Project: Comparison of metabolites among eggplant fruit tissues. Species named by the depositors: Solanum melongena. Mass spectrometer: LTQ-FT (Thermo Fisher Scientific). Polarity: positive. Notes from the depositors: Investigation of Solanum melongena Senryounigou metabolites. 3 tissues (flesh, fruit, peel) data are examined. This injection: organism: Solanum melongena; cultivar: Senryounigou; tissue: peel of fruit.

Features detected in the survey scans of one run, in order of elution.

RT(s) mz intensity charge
2610 1124.775 8.2e2 -
2610 1101.552 8.1e2 -
2610 378.050 7.6e2 -
2610 1119.555 7.6e2 -
2610 610.299 5.2e2 -
2612 1118.775 2.5e3 1
2612 954.495 1.3e3 1
2612 338.335 6.9e2 -
2615 613.458 3.4e3 -
2615 613.508 2.6e3 1
2615 654.510 1.8e3 -
2615 954.557 1.6e3 -
2615 954.526 1.1e3 1
2615 1119.652 1.1e3 -
2615 1135.751 1.1e3 -
2615 1133.834 1.1e3 -
2615 306.739 9.1e2 -
2615 380.027 7.6e2 -
2618 236.184 2.2e3 -
2618 700.447 1.6e3 -
2618 479.296 1.3e3 -
2618 478.298 1.3e3 -
2618 595.472 1.3e3 -
2618 306.735 1.1e3 -
2618 1124.592 9.6e2 -
2618 1132.872 9.3e2 -
2618 810.393 8.9e2 -
2618 378.055 7.2e2 -
2618 775.455 6.4e2 -
2620 559.353 1.3e3 -
2620 683.420 1.3e3 -
2620 609.229 8.5e2 -
2620 378.051 8.1e2 -
2620 1132.617 7.4e2 -
2620 478.277 5.6e2 -
2623 954.657 1.1e3 -
2623 762.529 9.6e2 -
2623 1118.894 9.0e2 -
2623 377.032 5.8e2 -
2626 1132.789 1.4e3 -
